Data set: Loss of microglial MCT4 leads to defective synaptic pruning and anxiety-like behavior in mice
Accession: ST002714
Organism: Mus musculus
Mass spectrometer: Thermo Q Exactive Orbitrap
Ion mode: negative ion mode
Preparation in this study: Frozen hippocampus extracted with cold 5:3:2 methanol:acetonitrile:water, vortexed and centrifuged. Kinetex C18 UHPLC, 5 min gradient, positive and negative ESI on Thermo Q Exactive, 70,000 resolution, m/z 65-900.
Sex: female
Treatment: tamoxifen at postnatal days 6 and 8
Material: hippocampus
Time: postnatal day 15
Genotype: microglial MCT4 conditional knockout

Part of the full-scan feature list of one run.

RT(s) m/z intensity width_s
49 460.868 1.6e4 4
49 506.852 1.5e4 2
49 574.839 1.4e4 2
49 160.967 1.2e4 6
49 396.894 1.1e4 3
49 282.942 1.1e4 4
49 310.898 4.9e4 4
49 296.918 4.2e4 4
49 294.903 2.8e4 3
49 116.977 2.0e4 6
49 256.947 1.3e4 5
50 364.906 5.5e4 5
50 266.929 5.3e4 6
50 362.890 4.2e4 5
50 198.941 3.2e4 5
50 448.867 3.1e4 3
50 380.880 2.8e4 4
50 296.882 2.8e4 3
50 378.885 2.5e4 6
50 378.865 2.4e4 2
50 366.864 2.4e4 3
50 446.852 2.2e4 2
50 514.839 2.2e4 5
50 218.992 1.7e4 3
50 366.903 1.3e4 4
50 530.813 1.3e4 2
50 598.800 1.3e4 4
50 364.888 9.6e3 2
50 136.027 7.4e3 3
50 266.872 9.9e4 4
50 234.923 9.4e4 4
50 334.859 7.0e4 3
50 168.951 6.9e4 5
50 252.913 6.1e4 3
50 348.874 5.6e4 3
50 280.887 5.4e4 3
50 318.885 4.9e4 3
50 350.890 4.7e4 3
50 131.081 4.5e4 10
50 268.887 4.0e4 3
50 184.925 4.0e4 4
50 152.977 3.9e4 6
50 350.833 3.8e4 3
50 336.875 3.7e4 3
50 282.903 3.6e4 3
50 280.908 3.3e4 4
50 236.939 3.2e4 3
50 432.836 3.2e4 2
50 212.920 3.1e4 3
50 364.849 3.0e4 3
50 219.014 2.6e4 3
50 123.979 2.5e4 7
50 268.870 2.4e4 4
50 418.821 2.3e4 3
50 352.849 2.3e4 2
50 102.961 2.3e4 6
50 416.862 2.1e4 2
50 418.878 2.1e4 2
50 320.900 2.1e4 3
50 320.880 2.0e4 3
50 402.846 2.0e4 3
50 146.951 1.9e4 4
50 434.851 1.9e4 2
50 218.949 1.9e4 6
50 336.857 1.9e4 3
50 252.895 1.9e4 4
50 374.851 1.9e4 3
50 289.067 1.9e4 2
50 257.065 1.8e4 5
50 390.826 1.7e4 3
50 364.869 1.7e4 2
50 500.824 1.7e4 2
50 322.838 1.6e4 3
50 302.911 1.4e4 3
50 316.927 1.4e4 3
50 266.912 1.4e4 3
50 404.842 1.4e4 3
50 203.018 1.4e4 3
50 304.906 1.4e4 4
50 388.867 1.4e4 2
50 207.968 1.3e4 4
50 228.915 1.3e4 6
50 350.873 1.3e4 3
50 264.028 1.3e4 3
50 352.831 1.2e4 2
50 118.929 1.2e4 4
50 300.964 1.2e4 5
50 282.886 1.1e4 4
50 314.980 9.6e3 5
50 198.049 9.2e3 6
51 306.864 3.5e4 4
51 290.890 2.7e4 4
51 214.048 2.6e4 4
51 198.074 2.4e4 4
51 388.810 1.5e4 3
51 266.892 1.3e4 4
51 240.875 6.7e3 3
51 182.909 3.4e4 5
51 238.876 3.3e4 4
51 320.822 1.3e4 4
51 300.859 9.1e3 3
51 356.862 8.4e3 3
51 214.023 7.9e3 4
51 272.901 7.7e3 3
52 236.861 7.2e4 4
52 222.902 7.0e4 4
52 160.948 6.9e4 5
52 206.928 4.9e4 5
52 222.134 3.9e4 4
52 192.957 3.5e4 7
52 304.848 3.4e4 4
52 164.956 3.3e4 10
52 180.930 3.3e4 7
52 166.935 3.0e4 5
52 288.874 2.6e4 3
52 216.897 2.2e4 5
52 276.853 2.1e4 4
52 196.925 1.9e4 6
52 282.866 1.6e4 4
52 238.859 1.5e4 4
52 223.972 1.5e4 7
52 230.913 1.5e4 6
52 220.944 1.4e4 6
52 207.998 1.4e4 10
52 190.954 1.3e4 5
52 222.885 1.2e4 4
52 251.989 1.1e4 4
52 284.885 1.1e4 4
52 270.003 1.0e4 8
52 274.916 1.0e4 4
52 320.843 1.0e4 4
52 224.900 9.8e3 4
52 222.871 9.6e3 6
52 342.825 9.3e3 3
52 318.864 9.2e3 3
52 187.119 9.2e3 5
52 211.059 8.6e3 2
52 202.912 8.4e3 6
52 302.890 8.0e3 4
52 125.009 7.7e3 10
52 162.959 7.5e3 10
52 369.021 7.2e3 19
52 218.886 6.9e3 3
52 312.868 6.8e3 4
52 256.919 6.6e3 11
52 145.013 6.1e3 8
52 306.846 5.6e3 2
52 220.887 8.5e4 5
52 178.941 8.4e4 7
52 194.102 3.3e4 5
52 208.118 3.3e4 4
52 178.933 3.2e4 6
52 204.912 2.8e4 7
52 184.001 2.6e4 8
52 200.923 2.1e4 8
52 260.879 2.1e4 5
52 198.904 2.0e4 4
52 236.917 1.7e4 5
52 188.902 1.6e4 4
52 384.995 1.6e4 7
52 147.048 1.6e4 24
52 115.002 1.2e4 11
52 254.874 1.2e4 5
52 232.892 1.1e4 6
52 270.849 1.1e4 3
52 153.066 1.1e4 6
52 303.083 9.7e3 11
52 244.905 9.2e3 7
52 286.948 8.8e3 9
52 118.956 8.6e3 8
52 168.017 8.1e3 4
52 169.985 7.9e3 7
52 183.017 7.4e3 4
52 310.909 7.3e3 6
52 184.946 7.2e3 8
52 258.954 7.1e3 4
52 223.994 6.3e3 5
52 180.939 6.1e3 5
52 256.890 5.9e3 3
52 312.925 5.5e3 6
53 112.986 2.2e4 9
53 72.968 1.9e4 8
53 194.936 1.8e4 12
53 142.050 6.4e3 3
53 154.914 5.4e3 3
53 182.930 1.8e4 7
53 134.924 1.4e4 7
53 138.940 1.3e4 6
53 90.026 1.1e4 59
53 200.911 1.0e4 10
53 118.050 9.6e3 10
53 194.876 8.4e3 7
53 96.971 4.3e3 7
54 162.967 8.0e4 27
54 347.039 7.8e4 20
54 100.984 5.5e4 43
54 133.013 3.6e4 11
54 150.946 2.7e4 9
54 172.928 1.6e4 8
54 142.997 1.5e4 10
54 362.050 1.2e4 16
54 238.888 1.2e4 9
54 205.035 1.1e4 8
54 88.986 1.0e4 40
54 229.011 9.5e3 11
54 255.987 9.4e3 8
54 228.906 9.4e3 12
54 268.899 9.1e3 8
54 254.862 8.1e3 8
54 272.933 8.0e3 9
54 118.950 7.4e3 21
54 230.922 7.4e3 10
54 178.962 7.3e3 13
54 154.011 6.8e3 20
54 216.918 6.8e3 8
54 134.915 5.8e3 4
54 172.894 5.5e3 5
54 282.857 5.4e3 4
54 177.040 5.3e3 23
54 184.949 4.1e3 4
54 306.076 1.2e4 12
54 214.939 1.2e4 9
54 338.066 6.4e3 19
54 208.985 6.3e3 7
54 174.917 6.3e3 6
54 198.961 6.3e3 7
54 154.883 4.9e3 6
55 216.928 7.6e3 10
55 200.941 4.6e3 4
55 139.050 1.4e4 54
55 172.916 1.3e4 12
55 210.913 1.3e4 10
55 244.938 8.1e3 8
55 171.005 6.7e3 34
55 160.060 5.6e3 11
55 198.896 4.5e3 5
55 151.039 4.2e3 4
56 155.045 9.8e3 53
56 214.927 5.9e3 10
56 236.887 4.8e3 11
57 159.893 2.3e4 43
57 290.944 1.1e4 10
57 168.042 1.1e4 16
57 354.061 9.0e3 34
57 117.018 7.5e3 12
57 105.018 7.0e3 13
57 289.055 3.2e4 3
57 305.029 3.1e4 3
57 351.035 3.0e4 3
57 335.061 2.8e4 3
57 365.050 1.8e4 3
57 226.996 1.5e4 12
57 268.070 1.4e4 2
57 187.108 1.2e4 5
57 345.023 1.0e4 7
57 349.076 6.3e3 2
57 146.035 4.7e3 30
58 156.894 2.3e4 47
58 158.892 1.5e4 41
58 323.029 9.9e3 9
58 138.979 9.0e3 39
58 136.961 8.7e3 9
58 351.055 8.7e3 2
58 273.073 7.1e3 2
58 157.011 7.0e3 3
58 110.043 5.9e3 51
58 212.910 5.1e3 20
58 282.084 5.2e4 3
58 134.046 4.6e4 11
58 227.067 2.4e4 3
58 137.034 1.7e4 55
58 98.034 1.6e4 54
58 342.087 1.3e4 6
58 138.066 8.9e3 44
58 363.034 7.1e3 35
58 151.050 7.0e3 22
58 356.103 4.8e3 3
58 138.018 3.8e3 7
59 112.050 9.2e3 54
59 111.055 7.5e3 50
59 98.972 5.0e3 15
59 92.032 4.6e3 8
60 215.009 5.6e3 9
60 82.016 3.7e3 6
60 175.061 4.6e3 28
61 94.028 9.2e3 51
61 170.056 4.4e3 9
61 164.894 1.6e4 44
61 150.066 1.2e4 48
61 163.061 7.1e3 30
61 135.019 6.2e3 37
61 111.044 4.4e3 7
62 100.998 5.4e4 4
62 124.014 1.4e4 10
62 90.008 1.1e4 11
62 99.990 9.2e3 4
62 120.019 8.5e3 34
62 80.000 5.1e3 2
63 92.024 8.1e4 53
63 91.029 6.8e4 30
63 125.034 3.4e4 53
63 108.019 3.0e4 52
63 134.035 2.2e4 43
63 365.135 2.1e4 7
63 93.008 1.3e4 34
63 123.019 1.2e4 36
63 169.061 1.2e4 53
63 152.045 1.1e4 39
63 107.035 1.1e4 35
63 65.997 9.9e3 53
63 97.003 9.9e3 19
63 84.019 9.5e3 40
63 145.051 7.2e3 20
63 150.030 7.0e3 30
63 131.035 6.1e3 16
63 117.029 5.7e3 31
63 121.050 5.5e3 28
63 109.003 5.2e3 3
63 160.050 5.0e3 15
63 187.097 4.3e3 8
63 182.056 4.2e3 6
63 66.008 8.9e3 28
63 96.019 7.7e3 42
63 80.024 4.8e3 6
65 171.076 3.3e3 4
65 162.066 5.1e3 41
65 366.138 4.3e3 3
65 192.919 4.1e3 7
66 82.028 7.2e4 55
66 122.035 4.9e4 52
66 134.972 4.2e4 47
66 136.050 3.5e4 53
66 161.893 1.5e4 44
66 196.901 1.2e4 10
66 164.045 9.9e3 37
66 119.024 9.2e3 46
66 222.914 4.9e3 12
66 160.060 4.8e3 38
66 96.965 3.9e3 9
66 122.966 3.8e3 6
66 194.960 3.4e3 5
66 172.957 8.1e4 51
66 150.937 2.3e4 38
66 152.926 1.2e4 34
66 180.921 1.0e4 29
66 202.002 5.7e3 31
66 122.958 4.3e3 7
66 142.061 3.6e3 20
67 237.871 4.5e3 16
67 206.949 3.3e3 5
68 124.050 4.0e4 66
68 110.034 3.0e4 55
68 148.050 1.7e4 55
68 140.045 1.6e4 52
68 129.029 1.5e4 52
68 96.975 1.5e4 42
68 143.045 1.1e4 39
68 127.013 9.1e3 28
68 141.029 8.4e3 52
68 110.023 8.2e3 41
68 157.061 7.8e3 58
68 254.959 5.7e3 40
68 222.961 4.5e3 8
68 188.962 4.2e3 13
69 132.981 9.5e4 33
69 107.024 4.4e4 53
69 136.890 4.3e4 36
69 76.968 3.6e4 49
69 121.039 3.1e4 20
69 135.893 1.7e4 29
69 105.044 1.7e4 61
69 98.970 1.5e4 24
69 99.924 1.2e4 62
69 158.938 1.2e4 49
69 173.956 9.1e3 47
69 229.998 7.3e3 37
69 178.061 6.5e3 20
69 198.953 6.3e3 34
69 116.922 5.9e3 25
69 156.004 5.1e3 10
69 155.902 5.0e3 19
69 213.907 4.7e3 30
69 193.072 4.3e3 12
69 102.955 4.2e3 8
69 244.982 4.0e3 10
69 188.980 3.9e3 11
69 299.098 3.9e3 9
69 202.977 3.7e3 16
69 130.094 3.5e3 12
69 136.039 3.4e3 4
69 323.921 3.2e3 3
69 95.979 3.9e4 48
69 174.946 2.4e4 37
69 195.905 2.4e4 35
69 154.946 2.3e4 48
69 101.034 2.0e4 54
69 103.002 1.6e4 38
69 252.969 1.2e4 39
69 240.943 1.1e4 37
69 226.927 9.8e3 36
